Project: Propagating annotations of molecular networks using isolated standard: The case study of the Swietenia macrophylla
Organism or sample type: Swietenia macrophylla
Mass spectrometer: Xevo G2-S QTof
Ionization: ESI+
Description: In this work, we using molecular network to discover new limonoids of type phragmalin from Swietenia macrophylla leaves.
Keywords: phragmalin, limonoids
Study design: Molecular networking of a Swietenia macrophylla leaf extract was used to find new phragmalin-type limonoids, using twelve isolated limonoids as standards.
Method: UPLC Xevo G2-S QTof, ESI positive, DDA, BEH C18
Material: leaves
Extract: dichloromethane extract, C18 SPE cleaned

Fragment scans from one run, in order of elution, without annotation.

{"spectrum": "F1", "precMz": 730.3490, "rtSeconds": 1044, "msms": [[173.0560,40],[197.1141,36],[241.0833,32],[277.1206,71],[278.1229,18],[291.1339,51],[309.1487,44],[319.1252,22],[337.1379,66],[341.1634,18],[341.1760,21],[351.1550,118],[352.1599,19],[355.1607,23],[359.1813,21],[369.1680,412],[370.1718,86],[387.1526,22],[387.1792,229],[387.2022,16],[388.1677,16],[388.1823,21],[429.1896,507],[430.1942,124],[441.2288,30],[451.1765,23],[465.1889,22],[469.2234,14],[483.2037,75],[484.2037,22],[487.2312,999],[487.2667,16],[488.2323,183],[488.2517,30],[489.2410,15],[571.2544,22]]}

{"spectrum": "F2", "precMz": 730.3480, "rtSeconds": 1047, "msms": [[351.1591,11],[369.1665,75],[387.1756,11],[429.1891,992],[430.1918,115],[441.2207,21],[465.1918,15],[469.2206,44],[470.2236,16],[483.1983,62],[484.2039,19],[487.2310,999],[488.2336,177],[489.2391,26],[511.2347,14],[529.2427,301],[530.2455,66],[557.2817,20],[565.2401,52],[566.2414,15],[571.2527,42],[695.3142,13],[730.3456,337]]}

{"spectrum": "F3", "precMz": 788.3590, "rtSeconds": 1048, "msms": [[155.0691,235],[163.0726,185],[195.0910,204],[195.1019,428],[239.1075,140],[241.0712,159],[241.0845,999],[242.0819,136],[249.1242,149],[251.1418,279],[256.1151,133],[261.1215,231],[279.1331,274],[307.1133,148],[307.1345,802],[308.1375,133],[317.1098,485],[318.1312,145],[321.1534,183],[325.1399,516],[335.1226,780],[339.1540,237],[349.1305,189],[353.1340,477],[367.1470,382],[367.1618,309],[368.1515,172],[385.1681,308],[403.1772,228],[427.1597,298],[427.1821,244],[445.1822,678],[545.2350,343],[645.2546,957],[646.2591,313],[747.3123,150]]}

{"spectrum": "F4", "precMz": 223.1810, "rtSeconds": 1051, "msms": [[97.0586,680],[97.9684,317],[99.9669,364],[111.0708,317],[111.0804,412],[125.0942,317],[137.9526,997],[137.9642,697],[138.9652,396],[139.1046,412],[140.8945,332],[141.0654,364],[141.9558,317],[143.8975,443],[149.0528,301],[149.1149,396],[149.1314,633],[152.0905,348],[153.0646,348],[153.1168,427],[153.1280,999],[154.1266,301],[155.0820,570],[164.1117,348],[165.0753,554],[167.1070,443],[167.1468,355],[177.0680,380],[178.2059,459],[179.0822,348],[179.1790,396],[183.1248,317],[197.1284,332],[209.0547,317],[210.0727,697],[210.1509,459]]}

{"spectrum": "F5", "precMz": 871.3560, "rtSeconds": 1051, "msms": [[357.0958,108],[358.0949,64],[389.1187,168],[391.1584,101],[405.1669,73],[417.1611,78],[419.1483,131],[433.1667,194],[447.1735,57],[451.1663,130],[461.1545,315],[461.1771,84],[465.1766,76],[475.1725,80],[479.1586,152],[493.1841,999],[493.2189,144],[494.1904,254],[499.1901,74],[511.1725,81],[511.1939,92],[511.2161,58],[519.2036,76],[543.2021,96],[561.2087,230],[561.2283,93],[562.2149,57],[575.2284,166],[593.2299,294],[593.2562,72],[594.2464,75],[709.2880,146],[710.2778,67],[751.3068,94],[752.3041,59],[769.3104,112]]}

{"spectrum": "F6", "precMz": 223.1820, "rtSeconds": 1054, "msms": [[95.0933,464],[119.0452,633],[124.0473,267],[125.0911,353],[125.0957,407],[129.0604,267],[133.0995,267],[135.9760,281],[141.9573,816],[142.0757,281],[142.9327,338],[148.9299,422],[149.1277,267],[153.0729,999],[153.1196,378],[153.1314,569],[154.0699,394],[154.1241,267],[156.0900,281],[167.1310,281],[167.1403,535],[169.0349,281],[170.0952,577],[171.0971,281],[173.1017,380],[179.0775,296],[179.1782,366],[181.0968,507],[181.1584,858],[182.0503,281],[194.1154,281],[197.0547,296],[199.0821,324],[206.1292,281],[208.0416,366],[208.0882,647]]}

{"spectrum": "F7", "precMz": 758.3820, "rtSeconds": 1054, "msms": [[197.1111,24],[271.0917,16],[277.1253,24],[295.1373,19],[309.1484,28],[319.1265,20],[327.1145,29],[337.1426,28],[341.1696,24],[351.1548,56],[352.1642,15],[359.1824,29],[369.1682,192],[370.1662,58],[387.1669,35],[387.1805,163],[429.1878,350],[430.1918,57],[441.2209,28],[441.2401,29],[451.1781,23],[465.1841,40],[469.2133,20],[469.2288,19],[470.2267,21],[483.1864,63],[483.2034,62],[483.2202,20],[484.1901,21],[487.2312,999],[487.2675,26],[488.2342,201],[489.2379,27],[565.2552,21],[571.2515,22],[758.3779,824]]}

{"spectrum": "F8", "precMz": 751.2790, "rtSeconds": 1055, "msms": [[149.1296,16],[273.0946,16],[273.2027,15],[277.2112,17],[279.0984,28],[281.0744,15],[291.1254,58],[305.1075,15],[307.0460,16],[309.1460,15],[316.1382,15],[319.0948,19],[325.1279,15],[329.2701,24],[342.1777,16],[343.6545,15],[355.0789,15],[397.1190,26],[401.1821,15],[411.1108,21],[499.2081,18],[503.1525,21],[503.2145,29],[505.7813,19],[516.9637,16],[552.0319,16],[555.0984,25],[598.8039,15],[603.1893,19],[621.2032,19],[645.9781,17],[663.2259,189],[664.2026,27],[664.2376,39],[693.3434,18],[751.2695,999]]}

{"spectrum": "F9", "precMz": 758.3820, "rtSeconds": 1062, "msms": [[163.0628,174],[173.0594,255],[197.1172,260],[213.0921,412],[221.1312,288],[231.1003,154],[235.1415,391],[241.0649,136],[241.0857,139],[249.0840,149],[263.1322,140],[263.1394,143],[267.1339,226],[277.1213,599],[278.1220,291],[291.1217,226],[291.1364,205],[295.1283,308],[295.1441,145],[309.1438,575],[319.1354,244],[337.1392,193],[338.1448,190],[341.1685,319],[351.1491,295],[351.1605,248],[359.1650,136],[369.1677,999],[387.1659,419],[387.1814,268],[388.1717,221],[429.1738,246],[433.1652,198],[487.2249,620],[584.9531,185],[617.2115,144]]}

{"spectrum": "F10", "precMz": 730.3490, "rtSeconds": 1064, "msms": [[369.1676,66],[429.1892,872],[430.1926,123],[441.2258,16],[469.2206,45],[483.2009,48],[487.2319,999],[488.2349,167],[489.2357,13],[529.2428,357],[530.2453,56],[557.2755,17],[565.2437,47],[571.2533,36],[695.3086,14],[730.3458,558]]}

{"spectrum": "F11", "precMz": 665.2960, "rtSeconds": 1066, "msms": [[183.0778,83],[261.1262,236],[262.1280,95],[263.1059,86],[265.1184,167],[277.1209,124],[278.1208,87],[279.1365,178],[281.1179,88],[287.1077,74],[297.1226,94],[299.1422,72],[311.1412,89],[315.1380,100],[316.1400,80],[326.1339,85],[329.1522,97],[333.1409,71],[343.1292,299],[344.1308,200],[347.1277,81],[357.1467,999],[358.1420,147],[359.1631,223],[361.1394,664],[362.1415,164],[371.1243,112],[375.1553,159],[385.1390,152],[385.1611,86],[403.1543,154],[417.1655,140],[421.1556,70],[421.1657,94],[435.1765,139],[436.1807,70]]}

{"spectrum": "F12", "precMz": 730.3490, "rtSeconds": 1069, "msms": [[173.0567,13],[197.1137,20],[277.1186,71],[278.1244,12],[291.1363,37],[295.1325,33],[309.1334,13],[309.1439,41],[319.1324,24],[323.1672,29],[327.1122,14],[337.1365,27],[341.1725,23],[351.1587,99],[352.1600,20],[359.1795,14],[369.1671,425],[370.1652,25],[370.1802,21],[387.1791,176],[388.1783,37],[429.1877,479],[430.1927,75],[433.1402,14],[437.1901,21],[441.2263,29],[442.2197,14],[465.1919,22],[469.2176,43],[483.1826,20],[483.2007,59],[484.2140,14],[487.2312,999],[488.2370,180],[489.2372,29],[571.2493,17]]}

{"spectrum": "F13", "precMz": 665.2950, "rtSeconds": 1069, "msms": [[211.0773,186],[223.1114,151],[235.1108,167],[247.1042,142],[259.1052,213],[261.1217,330],[263.1002,180],[263.1112,187],[264.1099,218],[265.1133,225],[277.0853,182],[277.1197,317],[278.1178,330],[279.1335,175],[287.1048,166],[289.1206,151],[297.1281,170],[297.1497,149],[305.1207,191],[306.1212,183],[311.1444,290],[315.1362,247],[339.1484,151],[343.1273,537],[357.1467,999],[358.1550,302],[359.1514,161],[359.1664,167],[361.1263,165],[361.1447,776],[362.1449,256],[375.1491,233],[403.1420,233],[417.1619,318],[435.1759,148],[463.1747,163]]}

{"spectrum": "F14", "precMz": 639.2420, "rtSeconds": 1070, "msms": [[161.0571,333],[165.0658,136],[173.0945,133],[183.0773,243],[189.0560,131],[195.1149,149],[201.0467,186],[201.0562,166],[207.1122,249],[209.0906,152],[211.0713,252],[223.1096,341],[235.1071,378],[239.0704,151],[239.1051,560],[249.1268,230],[253.1192,999],[257.0875,149],[259.1064,259],[260.1182,136],[263.1036,449],[271.1267,218],[275.0999,154],[277.1212,446],[281.1157,235],[285.1230,160],[287.1070,227],[288.1078,133],[299.1049,141],[303.1360,201],[313.1129,145],[313.1286,132],[327.1297,150],[331.1192,176],[331.1324,156],[341.1092,170]]}

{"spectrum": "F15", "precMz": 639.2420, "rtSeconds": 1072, "msms": [[161.0586,174],[189.0524,246],[201.0519,316],[211.0712,145],[223.1113,143],[239.1047,280],[241.1136,243],[241.1236,175],[249.1228,156],[253.1197,999],[254.1210,135],[267.0653,125],[277.1183,270],[281.1170,511],[295.1300,563],[297.0729,178],[299.1237,145],[305.1160,261],[309.1445,127],[313.1400,335],[323.1263,328],[331.1319,350],[333.1471,172],[337.1390,655],[341.1189,156],[351.1215,132],[355.1488,466],[359.1248,184],[373.1420,303],[383.1445,185],[391.1452,145],[401.1280,126],[401.1447,187],[419.1462,255],[433.1600,182],[479.1696,136]]}

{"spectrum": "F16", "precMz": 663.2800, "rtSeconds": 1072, "msms": [[207.1084,121],[235.1089,162],[239.1001,195],[249.0918,172],[249.1258,351],[259.1106,173],[261.1284,159],[263.1032,530],[264.1111,137],[267.0966,153],[277.1183,999],[278.1256,264],[281.1098,147],[287.1006,238],[289.1202,128],[291.1006,290],[295.1283,336],[296.1350,124],[298.0944,118],[305.1135,765],[306.1189,192],[309.1042,133],[309.1482,116],[313.1235,142],[314.1170,125],[317.1097,163],[319.1332,150],[323.1231,236],[337.1411,579],[343.1264,180],[355.1283,120],[357.1483,195],[359.1231,244],[361.1352,138],[383.1280,114],[385.1358,160]]}

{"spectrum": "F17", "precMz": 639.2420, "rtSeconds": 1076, "msms": [[181.0857,155],[189.0535,361],[201.0507,216],[211.0716,169],[239.0669,297],[239.1056,257],[241.1214,278],[249.1291,175],[253.1199,999],[257.0743,146],[263.1047,220],[267.1344,137],[271.1277,150],[277.1185,288],[281.1157,421],[295.1311,397],[297.0724,308],[305.1163,231],[309.1134,166],[313.1286,190],[313.1441,198],[319.1246,250],[323.1271,258],[331.1324,275],[337.1423,459],[338.1407,188],[345.1446,156],[347.1235,139],[355.1423,340],[359.1255,259],[365.1294,150],[401.1346,145],[405.1664,140],[419.1466,226],[479.1662,140],[497.1735,164]]}

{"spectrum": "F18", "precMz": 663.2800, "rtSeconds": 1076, "msms": [[207.1155,114],[221.0916,146],[233.1307,128],[235.1098,312],[246.0930,114],[249.0914,207],[249.1237,408],[251.1374,125],[253.1161,145],[263.1000,239],[263.1109,237],[264.1143,129],[276.1010,155],[277.1185,999],[285.1208,184],[287.1011,322],[289.0830,123],[291.1014,253],[295.1357,259],[303.0981,154],[305.1134,646],[306.1143,126],[306.1256,131],[319.1272,199],[323.1278,230],[323.1408,140],[327.1364,137],[333.1175,122],[337.1411,280],[342.1205,125],[345.1375,192],[351.1184,137],[355.1298,277],[359.1234,122],[373.1398,159],[401.1312,163]]}

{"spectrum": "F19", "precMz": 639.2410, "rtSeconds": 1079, "msms": [[173.0885,133],[201.0510,406],[215.0666,140],[223.1106,209],[233.1312,153],[235.1106,187],[237.0934,158],[239.0721,234],[239.0965,174],[239.1073,183],[241.1230,244],[253.1020,346],[253.1187,999],[254.1255,158],[263.1052,256],[263.1180,138],[265.1224,218],[267.1386,214],[271.1245,205],[277.1174,586],[281.1023,143],[281.1162,290],[298.0865,156],[300.1034,158],[303.1372,410],[303.1530,170],[305.1175,325],[309.1280,165],[309.1433,298],[313.1230,347],[313.1446,199],[325.1268,140],[331.1333,340],[333.1087,140],[337.1458,207],[359.1279,165]]}

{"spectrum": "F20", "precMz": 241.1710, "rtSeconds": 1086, "msms": [[127.0528,11],[128.0600,63],[129.0678,73],[141.0678,998],[142.0747,999],[143.0807,160],[153.0704,13],[154.0769,20],[155.0783,35],[155.0844,72],[156.0902,33],[157.0988,672],[158.0927,10],[158.1025,69],[169.0974,17],[171.1135,17],[183.1175,16],[185.1304,13]]}

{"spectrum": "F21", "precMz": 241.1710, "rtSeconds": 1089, "msms": [[141.0682,70],[142.0759,143],[143.0812,29],[157.0988,999],[158.1030,83],[171.1148,19],[185.1302,69],[186.1332,10]]}

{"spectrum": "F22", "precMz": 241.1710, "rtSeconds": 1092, "msms": [[129.0658,10],[141.0677,55],[142.0752,139],[143.0817,33],[157.0987,999],[158.1023,74],[171.1150,17],[185.1295,73]]}

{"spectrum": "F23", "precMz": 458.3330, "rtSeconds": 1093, "msms": [[145.1054,135],[147.0780,104],[149.0981,148],[159.1024,65],[159.1164,139],[161.0895,83],[165.0822,158],[165.0920,468],[171.0697,102],[177.1061,109],[177.1263,314],[199.1354,88],[209.1106,146],[210.0822,67],[241.1918,70],[247.0554,104],[247.1814,87],[247.1920,186],[247.2045,999],[248.2043,177],[257.0646,77],[266.9994,63],[273.0793,77],[277.1205,65],[287.6981,65],[291.2192,102],[295.2791,79],[302.9375,86],[325.1430,142],[333.0175,72],[336.1541,111],[337.1223,65],[356.1211,70],[368.1674,144],[374.0898,74],[377.1044,119]]}

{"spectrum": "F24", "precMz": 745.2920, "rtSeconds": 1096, "msms": [[291.1019,11],[305.1154,16],[319.1271,24],[347.1248,21],[365.1345,63],[366.1373,11],[383.1543,16],[401.1339,14],[415.1544,26],[419.1473,15],[433.1629,13],[443.1425,36],[459.1627,15],[459.1824,19],[460.1815,15],[461.1498,54],[461.1696,19],[462.1664,15],[479.1804,10],[487.1738,125],[488.1768,29],[503.1688,16],[505.1836,95],[506.1899,20],[521.1786,35],[529.1804,10],[539.2007,19],[555.1959,15],[565.1860,11],[583.1957,65],[584.2012,12],[601.2095,28],[602.2105,12],[643.2176,20],[661.2374,21],[745.2880,999]]}

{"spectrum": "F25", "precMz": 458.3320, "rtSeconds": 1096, "msms": [[108.0528,50],[133.0821,72],[147.0778,213],[147.0872,96],[149.0953,127],[149.1318,68],[159.1173,115],[163.1120,273],[165.0835,241],[165.0918,317],[177.1185,189],[191.1445,82],[202.0628,80],[206.9374,50],[215.1259,54],[247.2013,999],[247.2113,300],[248.1931,50],[253.0552,98],[253.0964,60],[269.0230,62],[269.1476,50],[270.1047,52],[271.1513,76],[291.2307,76],[309.0244,56],[315.7017,62],[325.1162,50],[333.0656,66],[333.1739,50],[337.0466,113],[337.1131,84],[337.1874,54],[338.1525,56],[349.0775,50],[350.1087,56]]}

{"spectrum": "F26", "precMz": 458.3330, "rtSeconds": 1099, "msms": [[315.1774,121],[316.1805,11],[441.3193,999],[442.3223,163],[443.3247,16],[449.8069,12]]}

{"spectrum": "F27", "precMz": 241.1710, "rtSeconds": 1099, "msms": [[141.0681,77],[142.0749,167],[143.0794,23],[155.0817,14],[157.0989,999],[158.1028,102],[171.1134,29],[185.1299,79],[199.1481,12]]}

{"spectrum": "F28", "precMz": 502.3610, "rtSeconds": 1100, "msms": [[145.0959,65],[147.0775,119],[149.1283,118],[163.1087,65],[165.0790,92],[165.0881,285],[171.1171,48],[177.1168,46],[177.1234,79],[219.0423,60],[231.0423,46],[247.2026,999],[248.2067,158],[259.1009,80],[260.0994,130],[282.9861,48],[291.2307,425],[292.2382,65],[311.0163,54],[315.1718,51],[360.1998,49],[377.1291,55],[379.0943,246],[379.1180,100],[380.1136,330],[381.0858,85],[381.1163,933],[382.1056,74],[382.1223,81],[383.1170,103],[398.1160,49],[399.1317,93],[422.1432,260],[423.1499,82],[424.1415,231],[459.3170,46]]}

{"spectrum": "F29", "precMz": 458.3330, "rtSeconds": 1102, "msms": [[315.1777,111],[441.3192,999],[442.3224,152],[443.3238,10],[449.8053,11]]}

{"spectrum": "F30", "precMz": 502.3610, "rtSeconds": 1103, "msms": [[133.0847,61],[147.0785,28],[163.1061,20],[165.0878,355],[166.0935,33],[167.0993,17],[177.1124,148],[191.1038,31],[209.1128,169],[210.1199,22],[221.1318,19],[247.2023,235],[248.2088,43],[253.1411,21],[271.1482,98],[291.2292,725],[292.2334,86],[293.2419,18],[315.1693,21],[315.1827,20],[335.2548,65],[336.2571,23],[359.2039,999],[360.2068,117],[381.1196,31],[421.1405,22],[422.1411,201],[423.1483,31],[424.1429,134],[440.1582,16],[441.1531,19],[442.1573,24],[465.1499,17],[485.3457,340],[486.3498,73],[487.3512,36]]}

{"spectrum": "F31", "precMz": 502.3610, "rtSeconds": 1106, "msms": [[359.2065,39],[463.1677,25],[485.3461,999],[486.3492,166],[487.3527,21],[493.8304,35],[494.3348,19]]}

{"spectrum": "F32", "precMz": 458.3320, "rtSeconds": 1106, "msms": [[133.0842,30],[147.0748,14],[165.0878,253],[166.0876,15],[166.0953,18],[177.1101,41],[209.1151,162],[210.1181,29],[221.1348,21],[227.1186,15],[227.1272,18],[247.2015,114],[271.1501,39],[291.2290,220],[292.2379,27],[315.1771,999],[316.1818,117],[441.3171,65],[442.3114,12],[442.3286,18]]}

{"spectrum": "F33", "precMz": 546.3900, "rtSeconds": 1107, "msms": [[89.0559,21],[121.0636,37],[133.1026,20],[135.0764,22],[147.0798,32],[149.0953,76],[161.1267,23],[163.1064,83],[164.1127,20],[165.0889,284],[166.0912,23],[177.1033,51],[177.1139,21],[177.1240,76],[193.1161,26],[198.1169,17],[205.1611,21],[209.1092,26],[209.1189,106],[230.1713,26],[247.1834,34],[247.2042,999],[248.2052,231],[255.1581,21],[273.2240,33],[291.2285,739],[291.2586,17],[292.2244,68],[292.2333,52],[323.0430,27],[328.0123,17],[357.0841,17],[403.2297,21],[449.0050,18],[467.0767,16],[505.3603,36]]}

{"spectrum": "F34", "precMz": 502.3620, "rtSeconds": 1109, "msms": [[359.2034,41],[463.1686,17],[465.1650,19],[485.3459,999],[486.3487,160],[487.3481,20],[493.8357,22],[494.3352,15]]}

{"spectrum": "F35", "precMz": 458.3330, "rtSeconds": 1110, "msms": [[133.0837,21],[163.1090,12],[165.0880,255],[166.0912,18],[177.1094,28],[177.1184,11],[209.1142,193],[210.1171,24],[227.1264,29],[247.1867,15],[247.2045,105],[248.2063,13],[271.1544,25],[291.2290,206],[292.2349,35],[315.1778,999],[316.1804,123],[317.1801,28],[441.3174,54]]}

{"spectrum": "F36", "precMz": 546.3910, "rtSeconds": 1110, "msms": [[89.0580,22],[121.0619,31],[133.0851,29],[135.0811,21],[147.0787,96],[149.0871,17],[149.0973,50],[149.1352,14],[159.1127,23],[159.1209,21],[163.0645,16],[163.1082,87],[165.0911,287],[177.1088,55],[177.1300,33],[177.1473,18],[191.0998,24],[209.1112,92],[238.9406,15],[247.2042,999],[248.1936,29],[248.2068,97],[248.2209,19],[261.2220,18],[271.1362,15],[275.2308,24],[291.2271,636],[291.2479,40],[292.2213,21],[292.2328,116],[292.2482,23],[293.2347,28],[315.1773,15],[355.1743,23],[425.7260,35],[505.3713,50]]}

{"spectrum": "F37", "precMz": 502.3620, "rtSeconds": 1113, "msms": [[359.2038,37],[463.1684,25],[485.3462,999],[486.3495,155],[493.8346,24],[494.3371,16]]}

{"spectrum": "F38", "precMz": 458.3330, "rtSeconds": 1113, "msms": [[133.0840,20],[147.0775,17],[165.0884,290],[166.0899,26],[177.1082,45],[209.1155,144],[210.1221,11],[227.1268,21],[247.2047,82],[271.1542,18],[291.2289,176],[292.2253,17],[292.2390,14],[315.1779,999],[316.1815,126],[335.2621,16],[441.3220,54],[442.3134,15]]}

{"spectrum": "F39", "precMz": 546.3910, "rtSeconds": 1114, "msms": [[89.0582,16],[133.0840,55],[145.1091,15],[147.0777,125],[149.0950,60],[149.1296,61],[163.1080,71],[165.0877,202],[167.0988,16],[173.1226,15],[175.1098,16],[177.0992,19],[177.1070,51],[177.1237,32],[191.0902,13],[191.1060,36],[191.1406,32],[193.1175,15],[209.1156,79],[209.1304,18],[210.1151,21],[211.1222,15],[221.1495,24],[245.1865,22],[247.2022,999],[248.2086,136],[249.2140,15],[271.1489,29],[289.2487,31],[290.2578,21],[291.2296,716],[291.2578,15],[292.2330,36],[292.2408,74],[306.0794,20],[505.3560,15]]}

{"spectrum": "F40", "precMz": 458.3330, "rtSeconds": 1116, "msms": [[315.1785,125],[316.1806,10],[441.3195,999],[442.3224,155],[443.3254,14]]}
